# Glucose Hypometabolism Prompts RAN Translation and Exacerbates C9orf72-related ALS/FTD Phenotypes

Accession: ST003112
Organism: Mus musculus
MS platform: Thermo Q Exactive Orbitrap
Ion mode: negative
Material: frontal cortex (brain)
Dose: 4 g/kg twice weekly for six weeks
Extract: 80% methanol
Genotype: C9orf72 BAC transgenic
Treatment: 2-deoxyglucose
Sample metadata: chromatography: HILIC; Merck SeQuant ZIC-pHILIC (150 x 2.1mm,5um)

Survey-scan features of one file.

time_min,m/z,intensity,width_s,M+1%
7.80,377.106,2.9e5,16,10
7.80,294.993,2.7e5,13,-
7.80,395.117,2.5e5,20,-
7.80,118.918,2.2e5,17,-
7.80,421.100,1.2e5,16,-
7.80,334.078,1.2e5,10,-
7.80,125.900,7.8e4,7,-
7.80,293.997,6.4e4,11,-
7.80,95.025,4.9e4,39,-
7.80,163.025,4.9e4,22,-
7.80,353.145,4.2e4,11,-
7.80,171.077,4.1e4,45,-
7.80,180.014,3.6e4,10,-
7.80,441.222,2.9e4,13,-
7.82,345.114,4.1e5,19,11
7.82,364.159,3.5e5,10,11
7.82,263.122,2.7e5,6,-
7.82,262.996,1.7e5,13,-
7.82,443.163,1.4e5,16,-
7.82,203.098,9.5e4,11,-
7.82,225.007,9.4e4,13,-
7.82,143.062,6.0e4,7,-
7.82,143.011,6.0e4,11,-
7.82,408.178,5.9e4,19,-
7.82,240.063,5.9e4,12,-
7.82,203.102,5.1e4,10,-
7.82,267.082,4.8e4,17,-
7.82,333.116,4.8e4,11,-
7.82,413.127,4.8e4,13,-
7.82,695.266,4.6e4,18,-
7.82,373.195,4.3e4,10,-
7.82,361.125,3.9e4,12,-
7.82,693.287,3.9e4,13,-
7.82,445.160,3.8e4,13,-
7.82,301.066,3.5e4,12,-
7.82,262.528,3.0e4,12,-
7.82,625.197,2.9e4,10,-
7.84,144.054,2.1e5,12,-
7.84,877.381,1.3e5,16,-
7.84,815.380,8.6e4,12,35
7.84,327.056,3.2e4,8,-
7.84,185.118,2.8e4,30,-
7.86,611.284,3.1e5,13,21
7.86,249.095,3.1e5,10,-
7.86,114.031,2.7e5,11,-
7.86,335.154,2.1e5,13,-
7.86,673.283,1.2e5,10,26
7.86,225.060,1.0e5,22,-
7.86,85.004,5.1e4,12,-
7.86,361.088,4.8e4,17,-
7.86,350.143,3.8e4,5,-
7.86,292.101,3.0e4,5,-
7.86,112.015,3.0e4,39,-
7.86,470.182,2.9e4,10,-
7.86,469.187,2.7e4,10,-
7.88,100.052,2.3e5,14,-
7.88,89.046,1.7e5,5,-
7.88,671.305,1.3e5,13,-
7.88,350.179,1.3e5,6,-
7.88,132.054,1.0e5,11,-
7.88,192.002,5.6e4,8,-
7.88,875.401,5.3e4,12,-
7.88,317.083,4.2e4,11,-
7.88,131.017,2.7e4,8,-
7.90,211.008,1.8e5,17,-
7.90,263.001,1.4e5,8,-
7.90,263.130,1.3e5,14,-
7.90,146.082,1.3e5,11,-
7.90,220.105,7.3e4,12,-
7.90,287.122,6.7e4,12,-
7.90,878.382,5.8e4,11,-
7.90,338.109,5.1e4,8,-
7.90,264.044,4.6e4,7,-
7.90,421.181,3.1e4,5,-
7.92,367.014,1.3e5,9,-
7.92,213.004,7.3e4,6,-
7.92,508.711,5.8e4,8,-
7.92,203.015,5.2e4,11,-
7.92,102.028,4.1e4,39,-
7.94,192.998,2.0e5,14,-
7.94,497.218,1.5e5,11,-
7.94,217.083,9.4e4,13,-
7.94,233.078,8.9e4,7,-
7.94,143.046,6.2e4,18,-
7.94,269.077,5.2e4,7,-
7.94,210.012,5.1e4,9,-
7.94,134.030,5.1e4,12,-
7.96,294.118,1.9e5,11,-
7.96,437.186,1.1e5,8,-
7.96,128.072,1.0e5,10,-
7.98,89.033,4.1e5,13,-
7.98,391.139,1.4e5,6,-
7.98,375.124,7.5e4,4,-
7.98,179.955,6.7e4,14,-
8.00,323.132,2.1e5,9,-
8.00,135.027,2.1e5,14,-
8.00,293.033,2.0e5,8,-
8.00,186.037,9.6e4,9,-
8.00,307.035,3.9e4,5,-
8.00,186.692,2.9e4,8,-
8.02,287.990,4.1e5,21,-
8.02,277.024,2.9e5,9,-
8.02,489.191,1.1e5,23,-
8.02,133.031,9.7e4,23,-
8.02,300.112,9.2e4,9,-
8.02,427.117,7.9e4,8,-
8.04,298.989,1.4e5,12,-
8.04,177.957,1.3e5,18,-
8.04,125.900,1.0e5,12,-
8.04,175.042,4.2e4,21,-
8.04,231.036,3.9e4,14,-
8.04,217.011,3.7e4,13,-
8.06,263.041,4.2e5,26,-
8.06,185.012,2.1e5,15,-
8.06,126.998,2.1e5,15,-
8.06,925.709,1.5e5,12,-
8.06,310.114,5.2e4,23,-
8.08,207.051,2.5e5,21,-
8.08,289.037,9.7e4,19,-
8.08,172.031,8.9e4,12,-
8.08,186.992,4.9e4,13,-
8.08,187.060,4.8e4,8,-
8.10,71.014,3.2e5,19,-
8.10,114.024,1.8e5,19,-
8.10,313.114,1.8e5,17,-
8.10,385.025,8.8e4,6,-
8.10,94.990,7.6e4,37,-
8.10,366.963,5.5e4,13,-
8.10,262.989,5.0e4,13,-
8.12,269.979,2.4e5,20,-
8.12,289.985,2.1e5,23,18
8.12,125.900,1.0e5,7,-
8.12,290.983,9.8e4,20,-
8.12,187.108,9.5e4,5,-
8.12,272.972,4.8e4,14,-
8.12,348.953,3.2e4,8,-
8.14,217.035,2.0e5,11,-
8.14,321.100,1.7e5,13,-
8.14,539.240,7.3e4,8,-
8.16,259.059,1.7e5,19,-
8.16,261.056,7.9e4,17,-
8.16,283.034,7.4e4,8,-
8.16,187.001,6.9e4,18,-
8.16,509.218,5.9e4,4,-
8.16,282.055,5.6e4,25,-
8.16,486.181,3.1e4,6,-
8.18,419.187,1.2e5,12,-
8.18,372.116,1.2e5,13,-
8.18,271.975,5.8e4,6,-
8.18,312.102,5.4e4,12,-
8.18,640.216,5.1e4,7,-
8.18,447.157,4.8e4,10,-
8.18,114.031,3.1e4,11,-
8.20,247.057,2.7e5,12,-
8.20,151.040,1.2e5,41,-
8.20,327.056,6.3e4,12,-
8.22,558.213,2.2e5,11,21
8.22,310.053,1.4e5,11,-
8.22,294.993,8.8e4,12,-
8.22,256.095,8.4e4,7,-
8.22,129.030,7.8e4,12,-
8.22,337.089,7.5e4,10,-
8.22,131.071,6.5e4,86,-
8.24,123.902,3.2e5,81,-
8.24,551.252,2.5e5,8,23
8.24,479.206,2.5e5,17,23
8.24,313.096,2.0e5,14,-
8.24,693.275,9.7e4,12,-
8.24,493.132,8.7e4,13,-
8.24,364.052,8.5e4,17,-
8.24,465.133,7.1e4,10,-
8.24,633.254,5.4e4,7,-
8.24,89.038,5.2e4,8,-
8.24,276.119,4.9e4,12,-
8.24,116.073,4.6e4,10,-
8.24,449.138,4.0e4,11,-
8.24,139.040,3.7e4,11,-
8.24,491.219,3.5e4,23,-
8.26,467.149,1.2e5,10,-
8.26,228.009,7.2e4,28,-
8.26,220.996,5.6e4,16,-
8.26,364.087,3.8e4,11,-
8.26,216.087,3.5e4,6,-
8.26,202.072,3.5e4,14,-
8.28,417.146,2.9e5,17,15
8.28,365.036,1.8e5,18,21
8.28,249.079,1.4e5,10,-
8.28,101.061,8.0e4,37,-
8.28,499.149,6.0e4,14,-
8.28,357.125,5.9e4,12,-
8.28,305.074,4.7e4,13,-
8.28,283.042,4.2e4,12,-
8.28,92.975,3.5e4,82,-
8.28,248.082,3.3e4,11,-
8.28,137.986,3.2e4,13,-
8.28,158.126,3.1e4,22,-
8.30,347.025,2.4e5,17,18
8.30,383.046,1.5e5,23,-
8.30,225.060,5.7e4,12,-
8.30,308.062,4.9e4,7,-
